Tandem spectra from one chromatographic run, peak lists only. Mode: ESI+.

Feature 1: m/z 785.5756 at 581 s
785.5758,1.00
769.6732,0.36
228.9994,0.22
179.0019,0.15
213.0069,0.14
602.4910,0.11
770.6735,0.11
603.4868,0.11
771.6740,0.10
89.0616,0.08
601.4739,0.07
393.2939,0.07
783.8021,0.07
197.0115,0.07
174.1337,0.07
195.9991,0.06
435.3212,0.06
179.1430,0.06

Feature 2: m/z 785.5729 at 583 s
785.5722,1.00
769.6743,0.44
770.6795,0.34
213.0056,0.17
603.4855,0.17
771.6681,0.16
281.1114,0.15
194.9979,0.12
198.0228,0.11
179.0009,0.10
303.0911,0.09
449.2886,0.09
411.4112,0.09
95.0693,0.09
107.9681,0.08
567.4543,0.08
601.4887,0.08
326.0798,0.08

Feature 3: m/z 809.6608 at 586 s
809.6641,1.00
770.6754,0.39
769.6763,0.21
175.1356,0.20
297.1037,0.19
229.9975,0.16
466.2757,0.16
795.5704,0.14
233.1969,0.13
178.9912,0.13
179.0365,0.13
196.9741,0.13
295.0910,0.13
162.9143,0.13
613.4317,0.13
606.4213,0.12
214.9823,0.12
215.1485,0.12

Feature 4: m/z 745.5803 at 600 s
240.9840,1.00
325.0775,0.73
254.9992,0.63
327.0867,0.50
341.1025,0.45
579.3727,0.45
256.9831,0.45
425.1996,0.45
409.1682,0.44
678.4879,0.42
256.0002,0.34
745.5873,0.34
257.0155,0.33
411.1907,0.33
238.9688,0.32
241.9839,0.32
661.4473,0.30
423.1821,0.30

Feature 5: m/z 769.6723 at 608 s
769.6710,1.00
229.0012,0.56
213.0076,0.53
179.0010,0.50
194.9977,0.39
210.9899,0.25
180.9807,0.23
267.0898,0.23
281.1049,0.23
197.0121,0.22
232.9978,0.19
435.2774,0.18
214.0078,0.17
198.9918,0.16
449.2940,0.16
247.0145,0.13
164.9858,0.12
214.9898,0.11

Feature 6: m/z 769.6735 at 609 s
769.6732,1.00
229.0007,0.36
194.9958,0.34
197.0120,0.34
198.9896,0.26
213.0064,0.26
210.9930,0.22
164.9850,0.21
230.9888,0.21
247.0128,0.15
267.0865,0.15
214.0052,0.15
281.1022,0.14
216.9813,0.13
178.9989,0.12
268.0850,0.12
198.0154,0.11
233.0013,0.11

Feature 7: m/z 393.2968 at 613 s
134.0965,1.00
149.0251,0.50
322.2440,0.49
393.2945,0.47
324.2697,0.39
135.0977,0.32
322.2689,0.27
179.0793,0.25
189.0111,0.24
80.9480,0.23
158.0167,0.22
337.2704,0.21
149.0587,0.21
281.1696,0.21
362.1594,0.20
356.2442,0.20
213.0574,0.19
181.0499,0.18

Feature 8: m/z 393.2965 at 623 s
134.0960,1.00
393.2944,0.50
149.0240,0.45
391.2705,0.21
323.2539,0.20
322.2560,0.20
131.1630,0.18
345.1580,0.18
376.3501,0.18
133.0848,0.17
184.1667,0.16
310.1787,0.16
135.0979,0.16
174.9979,0.16
391.2357,0.16
273.0522,0.14
349.1954,0.14
132.9908,0.14

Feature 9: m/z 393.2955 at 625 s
134.0977,1.00
156.0909,0.36
180.0222,0.36
182.9386,0.36
270.2769,0.35
135.0995,0.33
83.0977,0.33
333.2410,0.31
373.3787,0.31
167.9924,0.29
200.1969,0.29
251.1620,0.29
143.1050,0.28
317.1603,0.28
149.0286,0.28
240.2378,0.28
275.1552,0.28
187.1218,0.27

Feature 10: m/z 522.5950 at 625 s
522.5963,1.00
177.1187,0.15
508.2616,0.13
517.7530,0.13
266.2817,0.13
297.1267,0.12
237.1603,0.11
433.1754,0.11
270.3194,0.11
477.3909,0.10
119.0830,0.10
394.0269,0.10
269.0658,0.09
224.0181,0.09
319.2596,0.09
355.2280,0.09
520.4794,0.09
519.4642,0.09

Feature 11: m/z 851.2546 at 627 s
355.0691,1.00
359.0251,0.42
299.0581,0.41
356.0696,0.33
285.0126,0.33
371.1027,0.31
357.0663,0.29
372.1042,0.29
223.0608,0.24
225.0387,0.23
360.0339,0.20
281.0603,0.20
445.1083,0.19
149.0435,0.19
430.0952,0.18
282.0590,0.17
341.0135,0.14
503.1233,0.14

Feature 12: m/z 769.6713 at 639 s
769.6708,1.00
197.0111,0.46
229.0037,0.40
164.9860,0.35
213.0066,0.34
194.9947,0.33
210.9900,0.33
179.0023,0.31
435.2717,0.27
214.9885,0.24
247.0171,0.22
165.9874,0.19
180.9788,0.18
180.0051,0.16
217.0037,0.16
281.1028,0.15
436.2756,0.13
265.0680,0.13

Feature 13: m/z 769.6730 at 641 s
769.6721,1.00
197.0084,0.51
229.0000,0.48
194.9956,0.46
247.0130,0.27
180.9790,0.23
179.0013,0.23
213.0048,0.22
249.0769,0.17
232.9884,0.16
165.9914,0.15
210.9903,0.15
198.9964,0.14
164.9787,0.14
267.0927,0.14
435.2772,0.14
283.0793,0.14
449.2932,0.13

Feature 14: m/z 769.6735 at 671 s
769.6689,1.00
179.0026,0.35
213.0070,0.35
229.0014,0.25
214.9879,0.21
247.0079,0.20
449.3003,0.20
182.9954,0.19
265.0748,0.17
767.5441,0.16
234.0028,0.15
93.0682,0.14
214.0032,0.13
281.1468,0.13
181.0054,0.12
164.9868,0.11
180.9814,0.11
546.3787,0.11

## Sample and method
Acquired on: maXis
Sample: run type: standard; material: 137 standards mixture; method: maXis, positive mode; dose: 100pM
Study: 137 Standards maXis No Background Positive
MassIVE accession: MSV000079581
